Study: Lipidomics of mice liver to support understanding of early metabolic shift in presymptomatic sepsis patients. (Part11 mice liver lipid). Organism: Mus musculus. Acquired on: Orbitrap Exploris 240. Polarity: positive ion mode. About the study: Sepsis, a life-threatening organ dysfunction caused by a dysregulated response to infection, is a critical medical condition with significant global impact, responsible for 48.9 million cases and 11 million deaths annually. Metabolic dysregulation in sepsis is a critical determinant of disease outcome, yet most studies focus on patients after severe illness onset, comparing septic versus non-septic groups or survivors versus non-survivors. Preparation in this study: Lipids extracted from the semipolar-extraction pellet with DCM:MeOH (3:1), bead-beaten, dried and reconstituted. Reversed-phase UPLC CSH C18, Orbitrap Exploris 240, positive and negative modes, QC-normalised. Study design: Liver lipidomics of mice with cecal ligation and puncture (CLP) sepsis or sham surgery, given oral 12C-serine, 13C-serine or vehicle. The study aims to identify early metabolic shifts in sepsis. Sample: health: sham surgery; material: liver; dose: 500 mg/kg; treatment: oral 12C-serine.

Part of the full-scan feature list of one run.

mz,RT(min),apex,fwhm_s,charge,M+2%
783.109,4.92,3.3e6,5,1,64
746.154,4.92,2.9e6,5,-,-
747.153,4.92,2.6e6,5,1,23
804.226,4.92,1.9e6,5,1,48
764.270,4.92,3.6e5,4,-,-
818.238,4.93,1.2e6,5,1,71
788.196,4.93,8.0e5,5,-,-
727.146,4.93,2.9e5,3,1,-
704.212,4.94,1.3e6,14,1,-
630.193,4.94,3.2e5,19,-,-
802.162,4.95,5.9e5,5,1,-
645.476,4.95,4.3e5,6,2,-
801.161,4.96,6.6e5,6,-,-
731.245,4.96,3.4e5,9,1,-
728.524,4.98,3.6e5,6,1,-
568.457,5.00,3.2e6,5,1,12
519.139,5.00,3.2e6,5,1,28
503.108,5.00,1.7e6,5,1,28
624.254,5.00,8.4e5,5,1,39
686.181,5.00,4.7e5,6,-,-
687.183,5.00,3.5e5,5,-,-
688.181,5.00,2.7e5,5,1,24
878.569,5.03,2.5e6,6,1,18
786.507,5.04,8.4e5,6,1,11
818.241,5.05,7.3e5,5,-,-
864.231,5.07,7.8e5,11,1,66
850.177,5.07,3.1e5,5,1,58
940.227,5.07,3.0e5,5,1,70
1000.195,5.08,2.6e5,7,1,77
566.212,5.09,9.8e5,5,1,35
972.164,5.09,9.5e5,8,1,84
822.146,5.09,5.4e5,5,1,58
912.197,5.09,3.5e5,6,1,76
469.365,5.09,3.4e5,5,-,-
429.373,5.10,4.7e5,5,-,-
590.481,5.11,3.7e5,6,1,-
1029.227,5.11,2.8e5,7,1,56
736.491,5.13,2.6e5,6,1,-
535.170,5.15,2.1e6,5,1,34
552.197,5.15,1.1e6,6,1,31
517.160,5.15,3.5e5,5,1,27
577.218,5.15,2.9e5,5,1,30
754.538,5.17,3.6e6,9,1,12
900.560,5.18,4.3e5,5,1,23
926.249,5.19,1.3e6,7,1,80
788.544,5.19,5.7e5,7,1,-
714.214,5.25,1.2e6,5,1,44
707.112,5.25,6.6e5,4,1,49
669.155,5.26,3.3e6,5,1,47
728.229,5.26,4.6e5,5,1,-
738.304,5.27,8.3e5,6,1,50
802.535,5.27,7.5e5,5,1,-
745.153,5.28,1.3e6,6,1,55
829.108,5.28,3.7e5,4,1,-
690.269,5.28,3.6e5,3,-,-
818.241,5.29,3.1e6,6,1,61
702.214,5.29,2.6e6,28,-,-
673.166,5.29,6.3e5,6,-,-
674.165,5.29,5.0e5,6,1,18
788.196,5.30,1.1e6,5,1,-
776.197,5.30,6.7e5,4,-,-
766.537,5.30,2.8e5,5,-,-
701.559,5.31,4.3e5,6,1,-
612.200,5.32,2.8e6,7,1,42
462.147,5.33,9.7e5,7,1,23
388.394,5.33,8.8e5,77,-,-
808.512,5.34,3.2e6,7,1,16
730.246,5.34,5.8e5,17,-,-
790.559,5.34,4.2e5,8,1,-
830.494,5.34,3.5e5,5,1,-
826.535,5.36,1.6e6,5,1,22
877.555,5.36,4.1e5,5,-,-
926.250,5.38,8.4e5,8,-,-
792.554,5.38,4.2e5,6,1,-
888.506,5.38,4.0e5,9,-,-
762.507,5.39,1.0e6,7,1,27
954.241,5.39,8.4e5,7,-,-
927.251,5.39,8.0e5,8,1,64
446.121,5.39,4.5e5,7,-,-
684.257,5.40,6.0e5,5,-,-
731.245,5.40,4.5e5,20,1,-
706.211,5.40,3.0e5,14,-,-
940.229,5.41,2.9e6,5,1,82
355.070,5.41,1.8e6,6,1,26
968.261,5.41,1.4e6,5,1,75
726.305,5.41,1.3e6,5,-,-
805.266,5.41,9.6e5,6,-,-
697.254,5.41,7.9e5,5,-,-
933.125,5.41,7.2e5,5,1,61
672.179,5.41,6.7e5,5,-,-
684.454,5.41,5.4e5,5,1,-
919.150,5.41,3.7e5,5,-,-
447.118,5.41,3.3e5,8,-,-
807.265,5.41,2.9e5,6,-,-
227.449,5.41,2.6e5,7,-,-
712.291,5.42,1.9e6,6,1,44
371.101,5.42,1.3e6,7,1,22
704.523,5.42,1.2e6,7,1,-
445.120,5.42,1.1e6,10,-,-
671.184,5.42,8.5e5,6,-,-
203.086,5.42,8.3e5,6,-,-
577.126,5.42,7.0e5,6,1,28
955.243,5.42,5.7e5,7,1,59
696.256,5.42,5.2e5,3,-,-
1000.266,5.42,4.8e5,7,-,-
711.268,5.42,4.7e5,5,-,-
685.259,5.42,4.6e5,5,1,-
268.978,5.42,4.3e5,4,-,-
675.199,5.42,3.9e5,5,-,-
917.147,5.42,2.8e5,5,-,-
691.172,5.43,1.1e6,5,1,57
727.305,5.43,9.6e5,5,1,-
299.062,5.43,5.1e5,7,-,-
818.281,5.43,3.9e5,7,1,-
918.150,5.43,2.8e5,6,-,-
972.257,5.43,2.8e5,5,-,-
440.358,5.43,2.6e5,10,-,-
1002.268,5.44,4.5e5,7,1,36
716.229,5.45,3.2e6,5,1,54
744.260,5.45,6.6e5,26,1,47
834.527,5.45,4.7e5,7,-,-
1001.268,5.45,3.3e5,8,-,-
723.143,5.45,2.7e5,8,-,-
880.584,5.51,3.9e5,7,1,20
859.533,5.52,1.6e6,6,1,14
881.515,5.52,1.1e6,5,1,18
599.503,5.52,1.1e6,6,1,9
972.163,5.52,5.5e5,6,1,83
897.481,5.52,5.5e5,7,1,20
736.492,5.52,3.7e5,7,1,-
1028.226,5.52,2.9e5,6,1,70
965.467,5.52,2.6e5,5,1,-
1000.195,5.52,2.6e5,7,1,86
741.195,5.53,6.8e5,7,-,-
742.196,5.53,5.2e5,6,-,-
833.296,5.53,4.2e5,21,-,-
776.199,5.53,3.2e5,4,-,-
903.497,5.53,2.7e5,7,-,-
804.226,5.54,3.4e6,6,1,60
818.242,5.54,3.2e6,5,1,56
767.136,5.54,2.5e6,6,1,58
745.154,5.54,1.2e6,5,1,62
517.903,5.54,6.2e5,5,2,-
788.196,5.54,4.7e5,5,-,-
743.194,5.54,4.1e5,7,1,21
727.143,5.54,2.8e5,7,-,-
783.110,5.55,2.7e6,6,1,60
789.197,5.55,4.3e5,5,-,-
214.918,5.58,3.3e5,73,-,-
788.269,5.62,1.2e6,5,1,60
738.507,5.62,1.1e6,6,1,12
926.252,5.62,8.0e5,6,1,76
768.554,5.62,6.6e5,10,1,16
640.231,5.64,5.0e5,7,1,40
612.200,5.66,3.9e6,7,1,41
968.260,5.66,2.9e6,6,1,78
954.243,5.66,1.7e6,5,1,69
917.145,5.66,9.2e5,5,1,73
933.126,5.66,9.1e5,7,1,78
672.165,5.66,2.9e5,9,-,-
939.210,5.66,2.6e5,6,-,-
877.161,5.67,7.0e5,7,1,79
434.762,5.67,3.5e5,7,-,-
868.526,5.68,1.1e6,7,1,-
885.549,5.68,9.4e5,6,1,-
625.519,5.68,6.6e5,7,1,-
907.532,5.68,5.9e5,7,1,-
914.521,5.68,5.3e5,7,1,-
774.563,5.68,3.1e5,12,-,-
902.575,5.69,3.9e6,7,1,19
698.499,5.69,7.6e5,5,1,-
784.516,5.70,2.4e6,6,1,13
923.497,5.70,4.6e5,7,-,-
754.564,5.70,3.8e5,3,-,-
575.503,5.72,5.4e5,5,-,-
864.507,5.72,4.6e5,7,1,-
870.526,5.72,4.4e5,7,-,-
726.531,5.72,3.2e5,5,-,-
802.535,5.73,4.0e6,6,1,-
812.523,5.73,1.2e6,7,1,22
818.510,5.73,1.1e6,6,1,35
742.537,5.73,6.5e5,5,1,-
835.533,5.73,6.3e5,5,1,-
203.081,5.73,4.7e5,7,-,-
857.514,5.73,4.0e5,6,1,-
768.493,5.73,2.9e5,8,-,-
752.521,5.74,1.2e6,7,1,-
834.293,5.74,3.6e5,12,1,-
841.152,5.74,3.4e5,5,-,-
688.103,5.74,2.8e5,3,-,-
800.457,5.74,2.7e5,7,-,-
714.214,5.75,2.2e6,8,1,47
801.161,5.75,9.8e5,6,1,73
371.241,5.75,5.2e5,8,-,-
857.129,5.75,5.1e5,7,1,79
826.535,5.75,4.0e5,8,1,-
671.156,5.75,3.4e5,10,-,-
526.431,5.75,2.7e5,57,-,-
409.754,5.75,2.6e5,7,-,-
864.231,5.76,2.5e6,5,-,-
865.232,5.76,2.2e6,5,1,40
878.248,5.76,7.7e5,5,1,84
728.230,5.76,4.1e5,8,-,-
299.062,5.76,3.4e5,8,-,-
360.363,5.77,5.6e5,76,-,-
818.281,5.77,3.3e5,18,1,-
482.405,5.77,2.9e5,74,-,-
670.157,5.78,4.2e5,10,-,-
911.219,5.79,4.5e5,9,-,-
729.230,5.79,2.9e5,9,-,-
953.224,5.79,2.6e5,7,-,-
669.156,5.80,6.0e5,8,-,-
954.244,5.81,2.2e6,7,1,74
910.218,5.81,4.7e5,10,-,-
939.210,5.82,4.7e5,5,-,-
811.530,5.82,3.5e5,9,-,-
926.206,5.82,3.3e5,4,1,61
707.112,5.82,3.0e5,10,-,-
933.126,5.84,1.4e6,7,1,76
918.147,5.84,9.4e5,7,-,-
917.147,5.84,9.3e5,7,-,-
919.149,5.84,9.2e5,7,1,31
877.159,5.84,5.6e5,5,-,-
938.210,5.84,4.2e5,5,-,-
788.269,5.85,6.8e5,7,1,72
689.560,5.85,5.1e5,7,1,-
519.139,5.85,2.7e5,9,-,-
445.120,5.86,1.2e6,6,1,25
355.070,5.86,5.8e5,6,1,-
647.145,5.86,5.4e5,5,1,40
810.528,5.86,5.1e5,9,-,-
627.162,5.86,2.9e5,3,-,-
371.101,5.87,3.5e6,7,1,21
668.263,5.87,6.9e5,6,1,-
627.148,5.87,3.3e5,4,-,-
653.231,5.87,2.7e5,4,-,-
742.196,5.87,2.6e5,7,-,-
832.294,5.88,5.3e5,6,1,49
878.574,5.89,1.3e6,8,1,18
601.519,5.89,2.7e5,5,1,-
741.196,5.90,3.8e5,9,-,-
861.550,5.90,3.1e5,7,1,-
883.530,5.91,2.8e5,6,-,-
908.492,5.95,5.2e5,8,1,-
788.197,5.95,3.3e5,5,1,-
836.494,5.95,3.2e5,9,1,64
814.535,5.95,2.8e5,7,-,-
814.606,5.95,2.7e5,8,-,-
804.226,5.96,2.0e6,6,1,57
818.240,5.96,1.3e6,6,-,-
767.135,5.96,1.1e6,6,1,57
819.242,5.96,1.1e6,5,1,38
745.154,5.96,8.6e5,5,1,53
926.249,5.96,4.8e5,8,1,58
876.505,5.96,3.1e5,5,1,-
829.643,5.96,3.0e5,3,-,-
940.511,5.96,3.0e5,9,-,-
783.110,5.97,2.3e6,6,1,70
794.510,5.97,1.6e6,10,1,21
840.507,5.97,1.1e6,7,1,13
577.126,5.97,3.5e5,6,1,-
779.036,5.97,3.0e5,5,-,-
863.510,5.98,4.0e5,4,-,-
775.525,5.98,3.4e5,6,2,-
397.754,5.98,3.4e5,9,2,-
593.158,5.99,3.0e6,6,1,47
672.242,5.99,5.7e5,9,1,-
912.515,6.00,3.9e5,9,-,-
698.273,6.00,2.9e5,6,-,-
688.490,6.01,3.1e5,5,-,-
1000.195,6.01,2.8e5,4,-,-
800.535,6.02,2.9e5,5,-,-
972.163,6.03,5.5e5,6,1,78
865.626,6.03,2.9e5,3,-,-
844.526,6.04,2.4e6,6,1,39
810.503,6.04,4.8e5,5,-,-
897.542,6.04,4.1e5,3,-,-
802.536,6.05,2.3e6,6,1,-
731.246,6.05,1.1e6,5,1,36
744.261,6.05,6.8e5,8,-,-
422.762,6.05,3.8e5,3,-,-
913.521,6.05,2.7e5,8,-,-
730.245,6.06,1.5e6,5,-,-
745.261,6.06,8.0e5,5,1,-
579.106,6.06,4.4e5,5,-,-
201.645,6.06,4.1e5,3,-,-
723.143,6.08,1.9e6,4,1,50
224.128,6.08,1.0e6,79,-,-
726.141,6.08,7.2e5,3,-,-
884.279,6.12,2.3e6,8,-,-
285.010,6.13,3.5e6,7,-,-
901.261,6.13,1.5e6,7,-,-
833.588,6.13,1.5e6,9,-,-
227.448,6.13,1.3e6,8,-,-
820.205,6.13,1.2e6,7,-,-
212.566,6.14,2.7e6,7,-,-
913.198,6.14,2.2e6,7,-,-
212.816,6.14,1.9e6,7,-,-
360.029,6.14,1.7e6,6,-,-
876.265,6.14,1.7e6,7,-,-
223.064,6.14,1.6e6,5,-,-
248.059,6.14,1.4e6,7,-,-
213.059,6.14,1.3e6,5,-,-
281.051,6.14,1.1e6,8,-,-
851.113,6.15,3.6e6,7,-,-
857.202,6.15,3.0e6,8,1,50
225.043,6.15,2.8e6,7,-,-
429.089,6.15,2.8e6,5,-,-
308.026,6.15,2.0e6,8,-,-
213.065,6.15,1.8e6,7,-,-
227.451,6.15,1.7e6,7,-,-
297.082,6.15,1.5e6,5,-,-
835.230,6.15,1.4e6,7,-,-
389.112,6.15,1.3e6,4,-,-
915.194,6.15,1.1e6,6,-,-
760.489,6.15,1.0e6,8,-,-
891.276,6.16,3.2e6,8,-,-
902.264,6.16,1.6e6,5,-,-
866.265,6.17,2.2e6,8,1,-
853.165,6.18,2.5e6,7,-,-
819.211,6.18,2.4e6,7,-,-
357.067,6.18,2.4e6,7,-,-
776.232,6.18,1.6e6,29,-,-
832.584,6.19,2.8e6,8,-,-
762.507,6.19,2.2e6,6,-,-
564.251,6.23,2.3e6,6,1,35
759.563,6.23,7.8e5,7,-,-
214.918,6.24,3.0e5,19,-,-
484.384,6.25,3.0e5,4,-,-
504.108,6.25,2.6e5,4,-,-
519.139,6.26,2.4e6,6,1,31
609.189,6.26,1.7e6,5,1,35
654.246,6.26,1.2e6,5,1,34
751.583,6.26,5.2e5,5,-,-
463.130,6.26,3.4e5,6,-,-
728.231,6.27,1.7e6,5,1,-
224.128,6.27,1.1e6,34,-,-
582.473,6.27,8.0e5,5,-,-
612.162,6.27,3.0e5,7,-,-
707.169,6.28,3.6e6,6,1,50
777.232,6.28,1.4e6,23,1,-
727.233,6.28,5.1e5,7,-,-
475.004,6.28,4.8e5,6,-,-
655.193,6.28,3.4e5,5,-,-
563.074,6.29,1.5e6,6,-,-
579.106,6.29,1.4e6,7,1,36
564.075,6.29,8.8e5,5,-,-
716.231,6.29,8.3e5,7,-,-
769.140,6.29,3.6e5,5,-,-
304.300,6.29,3.0e5,18,-,-
760.563,6.29,3.0e5,3,-,-
758.277,6.30,1.5e6,8,1,57
717.229,6.30,6.8e5,5,-,-
565.072,6.30,5.9e5,7,-,-
867.525,6.30,5.1e5,8,-,-
855.661,6.30,3.0e5,3,-,-
872.538,6.31,6.5e5,6,1,-
890.575,6.31,5.4e5,5,1,-
410.762,6.31,4.0e5,8,-,-
902.519,6.31,3.3e5,5,1,-
637.183,6.31,3.2e5,5,-,-
681.472,6.32,4.3e5,6,-,-
600.133,6.32,3.5e5,6,-,-
862.509,6.32,3.1e5,7,-,-
802.042,6.32,2.8e5,5,2,-
754.562,6.33,3.8e6,6,1,-
912.196,6.33,3.2e6,8,1,71
820.173,6.33,2.1e6,6,1,33
820.526,6.33,1.7e6,5,1,24
750.507,6.33,1.5e6,6,1,-
867.228,6.33,1.2e6,14,-,-
801.161,6.33,7.7e5,14,1,73
857.128,6.33,6.7e5,6,1,67
729.121,6.33,5.9e5,5,-,-
895.255,6.33,5.2e5,4,1,-
805.052,6.33,4.0e5,5,-,-
835.535,6.33,3.4e5,4,2,-
840.625,6.33,3.2e5,5,-,-
938.531,6.33,3.2e5,7,-,-
763.069,6.33,2.9e5,5,-,-
819.172,6.35,2.2e6,6,-,-
866.524,6.35,1.1e6,8,-,-
726.530,6.35,9.9e5,6,1,-
841.154,6.35,8.0e5,5,1,70
969.258,6.35,7.7e5,7,1,40
968.261,6.35,7.4e5,8,-,-
740.547,6.35,6.2e5,5,1,-
904.590,6.35,5.3e5,6,1,-
730.126,6.35,4.7e5,6,1,-
934.512,6.35,4.3e5,10,-,-
933.126,6.35,3.2e5,7,-,-
856.491,6.35,3.1e5,6,-,-
966.528,6.35,2.8e5,6,-,-
986.214,6.36,9.8e5,10,-,-
801.543,6.36,4.0e5,6,-,-
954.242,6.36,3.9e5,8,1,77
790.532,6.36,3.5e5,5,1,-
864.228,6.37,3.2e6,7,1,71
940.230,6.37,1.3e6,8,1,74
868.224,6.37,5.7e5,6,1,-
